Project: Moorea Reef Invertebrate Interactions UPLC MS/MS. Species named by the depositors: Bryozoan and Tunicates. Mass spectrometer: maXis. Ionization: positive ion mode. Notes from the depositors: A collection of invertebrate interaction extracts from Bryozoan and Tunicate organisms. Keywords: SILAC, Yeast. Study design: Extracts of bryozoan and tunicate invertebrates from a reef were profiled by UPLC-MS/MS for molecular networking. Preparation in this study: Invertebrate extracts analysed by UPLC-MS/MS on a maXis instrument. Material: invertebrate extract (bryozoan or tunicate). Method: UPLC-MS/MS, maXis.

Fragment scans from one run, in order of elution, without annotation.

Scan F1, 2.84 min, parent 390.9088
149.0263=409
267.2644=400
274.8844=278
277.1016=304
300.1109=365
316.9485=461
330.1964=365
330.3952=469
336.8836=478
344.9370=330
347.1755=244
352.8800=313
352.9323=313
354.8869=1000
355.8716=296
357.8705=313
359.3583=365
360.3770=391
361.2762=296
368.8805=365
372.8756=383
373.8864=348

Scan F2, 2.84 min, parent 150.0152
108.0805=667
116.9374=750
120.0223=646
134.9453=667
146.9788=979
148.0175=1000

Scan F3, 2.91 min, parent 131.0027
116.9325=1000

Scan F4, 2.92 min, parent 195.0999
134.9434=843
138.9503=306
139.0754=398
148.8560=194
149.0090=426
150.9381=324
152.9534=463
156.9568=333
156.9754=509
157.0988=120
174.9742=1000
175.9773=370
176.9787=463
179.0991=444
179.9733=93
189.8880=509
193.0972=139

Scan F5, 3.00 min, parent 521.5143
108.0621=475
350.8547=485
366.8822=495
378.8415=475
386.4673=414
389.8608=444
396.8746=565
404.9829=465
423.3833=505
424.4722=444
428.9139=424
435.8289=545
436.0116=414
442.4878=858
449.7698=434
451.4782=1000
451.8052=576
464.9632=455
480.4852=495
480.9735=545
498.4979=515
507.4903=606

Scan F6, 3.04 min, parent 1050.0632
81.9921=34
126.0293=193
129.0511=1000
130.1577=331
132.9063=234
135.0496=193
386.1937=179
486.3520=297
495.9435=393
582.6106=34
767.7178=290
820.1441=62
884.6300=193
893.2464=372
899.7734=262
943.9765=172
944.4216=152
945.0880=193

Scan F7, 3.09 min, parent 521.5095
129.0525=400
237.1659=420
255.2420=450
325.9061=490
331.8939=440
350.8879=550
365.8577=520
368.4493=430
395.4846=410
428.4316=480
442.4955=470
447.8142=440
451.4882=450
453.4805=470
460.2527=430
460.4832=410
479.4891=550
483.1852=410
498.4871=1000
504.3142=420
507.4937=570
508.0190=410

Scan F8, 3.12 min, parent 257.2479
141.0171=372
142.0179=451
142.9866=513
149.0210=469
167.9161=319
170.9711=469
182.9363=319
195.0866=345
195.9126=416
199.9194=319
200.9219=354
201.9329=389
212.9228=319
213.9223=407
216.9321=416
218.9386=531
219.9348=345
234.9520=1000
235.9482=327
236.9458=938
241.9496=487
253.9438=327

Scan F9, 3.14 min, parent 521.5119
349.4028=363
364.9071=281
381.8821=274
395.4884=294
395.9909=411
398.3573=322
424.4638=356
426.8315=384
433.4937=315
437.3160=377
438.8397=274
442.4914=418
446.8514=274
448.8121=384
451.4891=1000
466.9031=315
469.8560=301
480.4843=329
480.5008=418
498.4965=322
507.4868=329
511.4901=267

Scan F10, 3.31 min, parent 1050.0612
115.0396=261
128.0715=369
129.0536=1000
130.0645=278
263.1221=216
513.1157=34
767.9099=34
811.1172=256
816.4337=142
881.4434=165
889.5578=148
895.5653=335
907.3535=216
925.0107=193
926.7114=114
931.2459=347
943.9755=210
964.7980=34

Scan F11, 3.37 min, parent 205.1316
71.0838=511
96.9603=522
115.0802=467
116.9267=422
120.9569=645
122.9687=433
126.9866=556
133.9768=500
138.9699=578
146.8102=444
147.9644=367
148.9459=544
156.9767=544
158.9942=456
173.9804=533
174.9831=1000
175.9852=378
187.0565=311

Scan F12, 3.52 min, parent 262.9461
122.0774=415
134.9710=385
143.9892=338
144.0138=385
152.9511=408
170.9169=369
174.9395=362
178.0575=323
179.9095=392
182.9528=385
192.9731=331
200.1993=1000
201.2015=461
204.1150=354
205.9234=331
207.0781=346
219.9486=385
226.9227=369
238.9093=338
244.8048=377
244.9370=692
245.9482=392
